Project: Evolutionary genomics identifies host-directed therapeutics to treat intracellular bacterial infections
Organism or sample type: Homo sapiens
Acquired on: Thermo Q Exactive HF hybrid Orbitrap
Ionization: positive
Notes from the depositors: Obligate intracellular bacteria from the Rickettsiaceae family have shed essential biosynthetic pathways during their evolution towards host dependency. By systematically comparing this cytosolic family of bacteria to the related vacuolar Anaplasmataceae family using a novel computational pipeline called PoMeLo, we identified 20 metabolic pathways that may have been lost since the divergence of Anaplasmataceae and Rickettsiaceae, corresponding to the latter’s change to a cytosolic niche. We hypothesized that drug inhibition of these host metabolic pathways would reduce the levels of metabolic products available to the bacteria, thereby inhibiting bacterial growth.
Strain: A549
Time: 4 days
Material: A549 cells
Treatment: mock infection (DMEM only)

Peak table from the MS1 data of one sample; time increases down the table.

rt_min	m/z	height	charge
5.51	1449.1637	3.4e6	1
5.51	705.5260	3.1e6	-
5.52	1489.1784	7.8e6	-
5.52	1568.1641	5.0e6	1
5.52	1490.0584	1.8e6	1
5.52	840.5760	7.5e6	1
5.52	1398.0327	5.6e6	1
5.52	1492.0965	3.7e6	1
5.52	1496.1151	3.2e6	1
5.52	826.6527	2.0e6	-
5.52	723.4112	1.3e6	-
5.53	704.5222	6.7e6	-
5.53	1466.0623	5.1e6	1
5.53	1536.1322	3.5e6	1
5.54	818.6051	9.1e6	-
5.54	780.5892	8.4e6	1
5.54	815.5633	7.8e6	1
5.54	484.2818	3.6e6	-
5.54	1408.0746	3.0e6	1
5.54	361.2733	2.9e6	-
5.54	1560.1362	2.6e6	1
5.55	583.5079	8.9e6	1
5.55	1539.0833	2.7e6	-
5.56	1534.1185	8.3e6	1
5.56	1554.1820	6.5e6	1
5.56	806.6049	2.8e6	-
5.56	825.6464	2.7e6	-
5.56	1526.1417	2.6e6	1
5.56	734.2181	4.9e6	-
5.56	735.6965	4.4e6	-
5.56	734.9408	4.0e6	1
5.56	865.5807	3.9e6	-
5.56	1194.8169	3.4e6	-
5.57	754.5391	9.7e6	1
5.57	701.5316	6.8e6	1
5.57	1533.1725	2.6e6	-
5.58	1477.1002	3.0e6	-
5.58	643.5649	2.2e6	-
5.58	762.5470	1.8e6	-
5.59	838.6229	5.0e6	-
5.59	719.5434	1.7e6	-
5.59	768.5523	1.1e7	-
5.59	920.6219	1.0e7	1
5.59	730.5386	5.7e6	1
5.59	1490.1542	3.0e6	-
5.59	844.6222	2.8e6	-
5.59	884.6151	1.7e6	-
5.60	1466.1522	2.6e6	-
5.60	777.5600	1.7e6	-
5.61	301.7877	9.2e6	-
5.61	782.6049	8.4e6	1
5.61	757.6240	1.7e6	-
5.61	782.5675	2.6e6	-
5.62	1434.0888	5.1e6	1
5.62	1467.1560	2.4e6	-
5.62	758.3558	1.9e6	-
5.63	760.9186	4.2e6	-
5.63	847.6892	3.9e6	-
5.63	861.7063	3.4e6	1
5.63	765.6000	2.6e6	-
5.63	380.5351	2.1e6	-
5.63	380.2837	3.6e6	-
5.63	380.0476	3.1e6	-
5.63	762.8447	1.5e6	-
5.64	760.1833	6.1e6	-
5.64	380.2984	2.8e6	-
5.65	380.0330	3.5e6	-
5.65	1519.1511	1.9e6	-
5.65	1581.1067	1.8e6	-
5.66	761.7762	6.4e6	1
5.66	760.2278	5.8e6	-
5.66	728.5509	2.0e6	-
5.67	759.3770	8.1e6	1
5.67	761.7700	7.2e6	-
5.67	754.7608	3.0e6	-
5.67	766.4785	2.8e6	-
5.68	1460.1063	7.5e6	-
5.68	1462.1116	4.3e6	-
5.68	746.5669	3.0e6	-
5.68	386.7887	2.0e6	-
5.68	386.8012	1.8e6	-
5.69	386.5381	1.8e6	-
5.69	386.5503	1.7e6	-
5.69	1571.1819	8.3e6	-
5.69	734.5994	4.3e6	-
5.69	1493.1731	2.9e6	-
5.71	1576.1500	1.0e7	1
5.71	846.6365	7.1e6	1
5.71	1502.1137	4.0e6	-
5.71	786.9504	3.1e6	-
5.71	754.5651	1.7e6	-
5.71	1487.1229	7.7e6	1
5.71	786.1846	6.4e6	-
5.71	1518.1841	6.0e6	1
5.71	605.5501	5.8e6	1
5.71	1498.1224	5.1e6	1
5.71	804.5745	4.7e6	-
5.71	787.8505	3.9e6	-
5.71	731.5779	3.4e6	-
5.71	1472.1062	2.1e6	-
